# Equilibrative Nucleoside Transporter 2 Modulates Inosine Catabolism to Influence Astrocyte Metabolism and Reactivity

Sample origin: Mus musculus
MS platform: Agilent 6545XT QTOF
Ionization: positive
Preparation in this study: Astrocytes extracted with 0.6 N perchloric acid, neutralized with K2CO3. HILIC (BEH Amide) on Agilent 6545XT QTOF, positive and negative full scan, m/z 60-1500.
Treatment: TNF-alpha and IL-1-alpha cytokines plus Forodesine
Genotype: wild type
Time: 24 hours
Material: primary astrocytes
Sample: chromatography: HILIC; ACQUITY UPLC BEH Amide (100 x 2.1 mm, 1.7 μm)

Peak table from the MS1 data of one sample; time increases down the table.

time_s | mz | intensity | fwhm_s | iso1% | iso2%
839 | 222.113 | 3.8e2 | 52 | - | -
841 | 174.160 | 2.9e2 | 4 | - | -
841 | 169.133 | 2.5e2 | 4 | - | -
842 | 123.092 | 3.3e2 | 5 | - | -
842 | 425.362 | 2.8e2 | 14 | - | -
843 | 112.095 | 4.6e2 | 86 | - | -
844 | 112.076 | 3.5e2 | 3 | - | -
845 | 74.096 | 1.1e3 | 32 | - | -
845 | 146.926 | 4.4e2 | 13 | - | -
847 | 153.091 | 3.1e2 | 12 | - | -
847 | 251.982 | 3.0e2 | 5 | - | -
847 | 55.054 | 3.0e2 | 4 | - | -
847 | 113.115 | 2.8e2 | 7 | - | -
848 | 142.122 | 3.9e2 | 5 | - | -
848 | 75.092 | 3.4e2 | 7 | - | -
848 | 96.080 | 2.7e2 | 6 | - | -
850 | 195.137 | 3.6e2 | 10 | - | -
851 | 104.071 | 3.0e2 | 3 | - | -
851 | 110.071 | 4.4e2 | 13 | - | -
852 | 174.160 | 3.1e2 | 9 | - | -
852 | 119.087 | 3.0e2 | 7 | - | -
853 | 82.914 | 3.2e2 | 14 | - | -
854 | 109.101 | 2.7e2 | 4 | - | -
854 | 169.085 | 3.2e2 | 4 | - | -
856 | 485.429 | 4.1e2 | 41 | - | -
857 | 94.065 | 4.1e2 | 58 | - | -
858 | 73.084 | 4.0e2 | 3 | - | -
858 | 78.956 | 3.4e2 | 12 | - | -
859 | 96.080 | 2.8e2 | 4 | - | -
859 | 99.044 | 2.7e2 | 5 | - | -
859 | 81.913 | 3.5e2 | 9 | - | -
859 | 152.070 | 3.2e2 | 7 | - | -
859 | 112.076 | 2.8e2 | 4 | - | -
860 | 75.092 | 3.7e2 | 9 | - | -
860 | 91.054 | 2.7e2 | 3 | - | -
860 | 120.982 | 2.7e2 | 2 | - | -
860 | 262.981 | 2.7e2 | 5 | - | -
861 | 483.414 | 3.9e2 | 29 | - | -
862 | 184.920 | 3.2e2 | 5 | - | -
862 | 142.122 | 3.1e2 | 6 | - | -
862 | 113.060 | 2.8e2 | 3 | - | -
863 | 97.065 | 4.9e2 | 3 | - | -
864 | 91.054 | 3.1e2 | 9 | - | -
864 | 222.112 | 2.8e2 | 4 | - | -
866 | 82.914 | 3.5e2 | 4 | - | -
866 | 120.982 | 2.4e2 | 4 | - | -
866 | 81.913 | 3.8e2 | 18 | - | -
866 | 391.284 | 3.3e2 | 18 | - | -
866 | 263.145 | 2.6e2 | 5 | - | -
868 | 123.091 | 4.5e2 | 9 | - | -
868 | 118.122 | 3.1e2 | 3 | - | -
868 | 94.065 | 2.8e2 | 5 | - | -
869 | 109.101 | 3.2e2 | 8 | - | -
870 | 77.038 | 2.9e2 | 5 | - | -
872 | 121.101 | 4.4e2 | 33 | - | -
872 | 112.076 | 2.9e2 | 8 | - | -
872 | 213.208 | 2.7e2 | 4 | - | -
872 | 78.956 | 2.4e2 | 3 | - | -
872 | 146.926 | 4.0e2 | 38 | - | -
873 | 113.060 | 3.3e2 | 2 | - | -
873 | 82.065 | 3.2e2 | 5 | - | -
873 | 99.044 | 3.3e2 | 10 | - | -
875 | 118.122 | 3.2e2 | 6 | - | -
876 | 77.038 | 3.5e2 | 5 | - | -
876 | 213.208 | 3.0e2 | 3 | - | -
876 | 123.091 | 3.3e2 | 9 | - | -
878 | 195.123 | 3.5e2 | 19 | - | -
878 | 393.286 | 3.4e2 | 20 | - | -
878 | 119.087 | 3.0e2 | 4 | - | -
879 | 91.054 | 2.8e2 | 5 | - | -
879 | 101.060 | 2.8e2 | 5 | - | -
880 | 110.071 | 4.1e2 | 18 | - | -
880 | 113.060 | 2.9e2 | 8 | - | -
880 | 388.803 | 2.7e2 | 4 | - | -
880 | 425.362 | 2.4e2 | 7 | - | -
881 | 156.139 | 3.9e2 | 19 | - | -
881 | 78.956 | 3.1e2 | 5 | - | -
881 | 124.076 | 5.7e2 | 7 | - | -
882 | 112.076 | 3.0e2 | 4 | - | -
882 | 391.283 | 3.8e2 | 11 | - | -
882 | 93.070 | 3.2e2 | 5 | - | -
883 | 184.920 | 3.5e2 | 4 | - | -
883 | 463.315 | 2.6e2 | 5 | - | -
885 | 143.018 | 3.2e2 | 5 | - | -
887 | 104.071 | 3.2e2 | 3 | - | -
888 | 213.208 | 3.2e2 | 8 | - | -
888 | 79.054 | 2.9e2 | 8 | - | -
888 | 82.065 | 3.9e2 | 23 | - | -
889 | 139.050 | 2.9e2 | 4 | - | -
889 | 174.160 | 3.0e2 | 6 | - | -
890 | 75.092 | 3.9e2 | 24 | - | -
890 | 169.086 | 3.3e2 | 3 | - | -
891 | 110.071 | 3.9e2 | 14 | - | -
891 | 169.133 | 2.9e2 | 6 | - | -
891 | 125.025 | 3.2e2 | 5 | - | -
891 | 143.018 | 2.8e2 | 3 | - | -
892 | 109.101 | 3.4e2 | 7 | - | -
892 | 81.913 | 3.1e2 | 10 | - | -
892 | 78.956 | 3.6e2 | 8 | - | -
892 | 485.429 | 3.0e2 | 6 | - | -
892 | 123.092 | 2.7e2 | 4 | - | -
893 | 140.002 | 3.6e2 | 19 | - | -
893 | 99.044 | 3.1e2 | 8 | - | -
895 | 118.122 | 3.5e2 | 4 | - | -
895 | 97.065 | 6.4e2 | 36 | - | -
895 | 139.051 | 3.1e2 | 3 | - | -
895 | 94.065 | 2.7e2 | 5 | - | -
896 | 91.054 | 3.8e2 | 18 | - | -
896 | 251.981 | 2.2e2 | 5 | - | -
896 | 142.035 | 2.9e2 | 6 | - | -
898 | 180.979 | 3.6e2 | 20 | - | -
898 | 153.091 | 2.7e2 | 4 | - | -
899 | 195.138 | 3.1e2 | 7 | - | -
899 | 155.070 | 2.8e2 | 5 | - | -
899 | 104.071 | 2.6e2 | 5 | - | -
900 | 82.914 | 3.2e2 | 3 | - | -
900 | 95.060 | 2.7e2 | 3 | - | -
901 | 81.913 | 3.9e2 | 6 | - | -
902 | 172.181 | 2.8e2 | 3 | - | -
903 | 77.038 | 3.8e2 | 11 | - | -
903 | 109.101 | 3.5e2 | 5 | - | -
903 | 213.207 | 3.0e2 | 8 | - | -
905 | 101.060 | 4.4e2 | 9 | - | -
907 | 81.913 | 3.1e2 | 5 | - | -
907 | 393.285 | 2.9e2 | 13 | - | -
908 | 101.008 | 3.0e2 | 6 | - | -
908 | 425.362 | 2.9e2 | 7 | - | -
908 | 100.076 | 3.3e2 | 5 | - | -
909 | 391.284 | 3.2e2 | 18 | - | -
909 | 112.076 | 2.8e2 | 4 | - | -
909 | 153.091 | 2.5e2 | 4 | - | -
909 | 119.087 | 3.8e2 | 4 | - | -
909 | 95.060 | 2.7e2 | 3 | - | -
910 | 162.899 | 4.1e2 | 77 | - | -
910 | 156.139 | 3.5e2 | 4 | - | -
910 | 149.024 | 3.5e2 | 9 | - | -
910 | 180.979 | 3.6e2 | 8 | - | -
910 | 79.054 | 3.2e2 | 6 | - | -
910 | 447.343 | 2.6e2 | 4 | - | -
911 | 485.429 | 3.2e2 | 9 | - | -
911 | 77.038 | 2.5e2 | 3 | - | -
911 | 241.002 | 4.2e2 | 41 | - | -
911 | 78.956 | 3.8e2 | 17 | - | -
911 | 195.138 | 3.6e2 | 8 | - | -
912 | 85.065 | 2.9e2 | 5 | - | -
913 | 124.076 | 5.2e2 | 20 | - | -
913 | 184.180 | 4.3e2 | 121 | - | -
913 | 142.035 | 3.3e2 | 14 | - | -
914 | 118.122 | 4.0e2 | 15 | - | -
914 | 82.914 | 3.5e2 | 17 | - | -
916 | 217.104 | 4.0e2 | 73 | - | -
916 | 241.002 | 3.3e2 | 9 | - | -
919 | 118.122 | 3.6e2 | 4 | - | -
919 | 425.361 | 2.6e2 | 4 | - | -
919 | 78.956 | 3.3e2 | 6 | - | -
920 | 112.077 | 3.1e2 | 4 | - | -
920 | 124.076 | 6.3e2 | 12 | - | -
920 | 169.086 | 3.2e2 | 4 | - | -
920 | 485.430 | 3.1e2 | 3 | - | -
921 | 81.913 | 3.6e2 | 2 | - | -
921 | 113.060 | 3.7e2 | 24 | - | -
921 | 127.075 | 2.9e2 | 4 | - | -
922 | 97.065 | 6.6e2 | 10 | - | -
922 | 149.024 | 4.0e2 | 34 | - | -
922 | 184.920 | 3.0e2 | 19 | - | -
922 | 109.101 | 3.9e2 | 6 | - | -
923 | 172.181 | 3.1e2 | 9 | - | -
923 | 143.018 | 3.3e2 | 3 | - | -
925 | 156.139 | 3.4e2 | 6 | - | -
925 | 115.076 | 2.6e2 | 2 | - | -
925 | 449.357 | 2.4e2 | 3 | - | -
927 | 195.123 | 4.5e2 | 50 | - | -
927 | 391.283 | 3.2e2 | 17 | - | -
927 | 101.008 | 2.7e2 | 3 | - | -
928 | 169.133 | 2.9e2 | 3 | - | -
929 | 118.122 | 3.3e2 | 15 | - | -
929 | 393.286 | 3.2e2 | 7 | - | -
930 | 142.035 | 3.1e2 | 13 | - | -
930 | 180.101 | 2.8e2 | 8 | - | -
931 | 142.122 | 2.8e2 | 8 | - | -
931 | 99.044 | 3.4e2 | 11 | - | -
931 | 93.070 | 3.1e2 | 3 | - | -
931 | 125.025 | 2.7e2 | 2 | - | -
932 | 79.054 | 3.5e2 | 3 | - | -
933 | 195.137 | 3.3e2 | 8 | - | -
933 | 139.051 | 2.7e2 | 5 | - | -
935 | 119.087 | 3.5e2 | 14 | - | -
935 | 393.286 | 3.1e2 | 4 | - | -
935 | 78.956 | 3.0e2 | 15 | - | -
937 | 156.139 | 3.7e2 | 13 | - | -
938 | 162.899 | 3.7e2 | 16 | - | -
938 | 108.080 | 3.3e2 | 8 | - | -
938 | 183.102 | 2.5e2 | 5 | - | -
940 | 213.207 | 3.7e2 | 7 | - | -
940 | 79.054 | 3.6e2 | 2 | - | -
940 | 169.133 | 2.7e2 | 6 | - | -
940 | 155.070 | 2.5e2 | 3 | - | -
941 | 393.286 | 3.6e2 | 4 | - | -
941 | 109.101 | 3.8e2 | 10 | - | -
942 | 113.060 | 4.6e2 | 13 | - | -
943 | 97.065 | 5.7e2 | 5 | - | -
944 | 99.044 | 3.0e2 | 4 | - | -
944 | 101.008 | 2.9e2 | 8 | - | -
944 | 118.122 | 4.0e2 | 7 | - | -
945 | 139.051 | 2.7e2 | 3 | - | -
945 | 195.137 | 3.4e2 | 4 | - | -
946 | 82.914 | 3.1e2 | 24 | - | -
946 | 91.054 | 4.0e2 | 40 | - | -
946 | 142.035 | 3.1e2 | 3 | - | -
946 | 109.064 | 2.8e2 | 3 | - | -
947 | 115.076 | 2.7e2 | 5 | - | -
948 | 184.180 | 3.3e2 | 3 | - | -
949 | 142.122 | 3.1e2 | 5 | - | -
950 | 101.060 | 2.7e2 | 3 | - | -
950 | 184.920 | 3.4e2 | 5 | - | -
950 | 95.060 | 2.9e2 | 4 | - | -
951 | 55.054 | 3.5e2 | 5 | - | -
951 | 425.362 | 2.7e2 | 5 | - | -
952 | 142.035 | 3.4e2 | 4 | - | -
952 | 118.122 | 3.5e2 | 7 | - | -
952 | 199.192 | 3.1e2 | 7 | - | -
953 | 123.055 | 3.3e2 | 6 | - | -
953 | 139.051 | 3.0e2 | 9 | - | -
953 | 169.086 | 4.0e2 | 4 | - | -
953 | 142.122 | 3.0e2 | 4 | - | -
954 | 123.091 | 3.3e2 | 3 | - | -
